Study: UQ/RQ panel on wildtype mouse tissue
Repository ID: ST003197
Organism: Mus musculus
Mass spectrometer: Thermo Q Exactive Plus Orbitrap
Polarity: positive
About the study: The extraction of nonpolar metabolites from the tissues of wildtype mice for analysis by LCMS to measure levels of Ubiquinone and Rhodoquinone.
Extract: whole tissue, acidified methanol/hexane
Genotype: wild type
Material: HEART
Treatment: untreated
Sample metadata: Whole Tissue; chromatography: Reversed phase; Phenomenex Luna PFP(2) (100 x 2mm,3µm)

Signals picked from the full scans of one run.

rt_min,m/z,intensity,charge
9.78,898.486,1.3e4,-
9.78,833.480,1.2e4,-
9.78,899.483,1.4e4,-
9.78,827.686,1.3e4,-
9.78,816.567,2.1e4,-
9.78,860.524,1.7e4,-
9.78,835.523,1.7e4,-
9.78,751.538,1.5e4,-
9.78,756.570,1.4e4,-
9.78,922.496,1.3e4,-
9.78,982.472,1.2e4,-
9.79,926.521,2.9e4,-
9.79,676.502,1.9e4,-
9.79,793.679,1.8e4,-
9.79,719.543,1.2e4,-
9.79,892.649,3.0e4,-
9.79,630.543,2.8e4,-
9.79,870.470,1.4e4,-
9.79,731.595,1.2e4,-
9.79,846.629,1.7e4,-
9.79,736.574,1.3e4,-
9.79,884.467,1.3e4,-
9.79,775.555,1.2e4,-
9.79,963.557,1.2e4,-
9.80,756.561,1.2e4,-
9.80,916.467,1.2e4,-
9.80,863.570,2.9e4,-
9.80,810.691,2.2e4,-
9.80,845.474,2.0e4,-
9.80,757.446,1.4e4,-
9.80,861.532,1.3e4,-
9.80,633.582,1.3e4,-
9.80,872.476,1.3e4,-
9.80,723.496,1.2e4,-
9.80,718.537,2.7e4,-
9.80,839.559,2.0e4,-
9.80,912.582,1.6e4,-
9.80,881.494,1.5e4,-
9.81,815.557,3.3e4,-
9.81,946.560,2.3e4,-
9.81,866.451,2.3e4,-
9.81,801.692,2.0e4,-
9.81,631.552,1.9e4,-
9.81,864.580,1.9e4,-
9.81,826.676,1.3e4,-
9.81,819.593,2.6e4,-
9.81,868.461,2.2e4,1
9.81,811.685,1.9e4,-
9.81,655.565,1.9e4,1
9.81,798.551,1.3e4,-
9.81,841.578,2.8e4,-
9.81,602.523,1.9e4,-
9.81,917.482,1.9e4,-
9.81,817.695,1.8e4,-
9.81,880.442,1.3e4,-
9.81,865.590,1.3e4,-
9.82,893.653,1.3e4,-
9.82,876.511,1.5e4,-
9.82,867.462,1.3e4,-
9.82,940.483,1.6e4,-
9.82,600.507,1.6e4,-
9.82,902.565,1.3e4,1
9.83,631.561,1.4e4,-
9.83,939.480,2.4e4,-
9.83,883.472,1.2e4,-
9.83,977.468,1.5e4,-
9.83,845.696,1.4e4,-
9.83,876.498,1.9e4,-
9.83,896.473,1.6e4,-
9.84,626.522,2.8e4,-
9.84,907.617,1.3e4,-
9.84,880.463,1.2e4,-
9.84,866.453,2.4e4,-
9.84,882.447,1.8e4,-
9.84,842.450,2.2e4,-
9.84,845.475,1.7e4,-
9.84,960.550,1.4e4,-
9.85,854.410,1.8e4,-
9.85,844.468,2.6e4,-
9.85,781.576,1.3e4,-
9.85,977.463,1.8e4,-
9.85,918.487,1.3e4,-
9.85,845.676,1.2e4,-
9.85,810.573,2.0e4,-
9.86,939.476,1.9e4,-
9.86,655.566,1.7e4,-
9.86,834.518,1.3e4,-
9.86,816.545,1.9e4,-
9.87,944.507,3.3e4,-
9.88,926.517,1.7e4,-
9.88,854.414,1.8e4,-
9.88,811.590,1.3e4,-
9.88,801.682,1.3e4,-
9.89,816.568,1.5e4,-
9.89,631.552,2.2e4,-
9.89,977.464,1.4e4,-
9.90,912.573,1.4e4,-
9.90,704.538,1.3e4,-
9.90,944.495,2.8e4,-
9.90,842.459,1.4e4,-
9.90,865.585,1.4e4,-
9.91,816.545,2.0e4,-
9.91,861.540,1.2e4,-
9.91,844.697,2.1e4,1
9.91,834.503,1.3e4,-
9.91,801.682,1.2e4,1
9.91,844.671,2.0e4,-
9.92,926.528,1.5e4,1
9.92,876.540,1.2e4,1
9.93,880.614,1.5e4,-
9.93,811.596,1.2e4,-
9.93,774.545,1.2e4,-
9.93,801.694,1.6e4,-
9.94,844.473,1.5e4,-
9.94,854.422,1.3e4,-
9.94,945.503,1.2e4,-
9.95,844.698,2.3e4,-
9.95,846.613,1.3e4,-
9.95,816.568,1.6e4,-
9.95,600.511,1.3e4,-
9.95,817.718,1.6e4,-
9.96,740.524,1.5e4,1
9.96,902.590,1.4e4,-
9.96,820.592,2.0e4,-
9.96,624.507,1.5e4,-
9.96,839.559,1.3e4,-
9.97,880.599,1.5e4,-
9.97,801.681,1.5e4,-
9.97,749.529,1.6e4,-
9.97,834.522,1.2e4,-
9.98,811.596,1.3e4,-
9.98,876.548,1.3e4,-
9.98,844.671,1.9e4,-
9.98,771.566,1.3e4,-
9.99,846.627,1.2e4,-
10.00,801.680,1.3e4,-
10.01,698.481,1.3e4,-
10.01,883.522,1.2e4,-
10.01,817.698,1.2e4,-
10.02,697.480,2.7e4,-
10.02,798.538,2.6e4,1
10.02,912.573,2.2e4,-
10.02,862.551,1.2e4,-
10.02,858.521,2.9e4,-
10.02,756.556,1.7e4,1
10.02,811.611,1.6e4,-
10.02,723.497,1.4e4,-
10.02,747.481,1.4e4,-
10.02,810.527,3.0e4,1
10.02,908.530,1.8e4,-
10.02,832.513,1.4e4,-
10.02,780.563,2.3e4,1
10.02,624.850,1.3e4,-
10.03,933.540,2.7e4,-
10.03,886.561,2.4e4,-
10.03,808.468,1.9e4,1
10.03,857.515,1.5e4,-
10.03,774.546,1.5e4,1
10.03,810.609,3.2e4,-
10.03,907.512,2.8e4,1
10.03,859.539,2.8e4,-
10.03,881.500,2.8e4,-
10.03,837.685,1.8e4,-
10.03,809.604,2.1e4,-
10.03,832.660,1.7e4,1
10.04,856.507,1.6e4,-
10.04,820.585,1.3e4,-
10.04,816.556,2.4e4,-
10.04,876.578,1.7e4,-
10.04,619.310,1.2e4,-
10.06,708.490,1.2e4,-
10.06,947.504,1.2e4,-
10.06,926.524,2.4e4,-
10.06,903.578,1.2e4,-
10.07,802.460,1.3e4,-
10.07,927.519,1.2e4,-
10.07,835.515,1.2e4,-
10.07,927.527,1.2e4,-
10.07,722.498,1.3e4,-
10.07,839.545,1.2e4,-
10.08,813.697,3.1e4,-
10.08,902.586,2.1e4,-
10.08,816.562,2.0e4,-
10.09,903.572,1.2e4,-
10.09,748.535,1.4e4,-
10.09,811.587,1.2e4,-
10.10,693.526,1.6e4,-
10.11,886.546,1.5e4,-
10.11,845.677,1.5e4,-
10.11,844.697,2.4e4,-
10.11,870.704,1.9e4,-
10.11,771.582,1.5e4,-
10.12,623.502,3.2e4,-
10.12,828.549,1.9e4,-
10.12,834.507,1.9e4,-
10.12,880.604,2.4e4,-
10.13,801.691,1.7e4,-
10.13,600.503,1.2e4,-
10.14,828.538,2.0e4,1
10.14,835.529,1.3e4,-
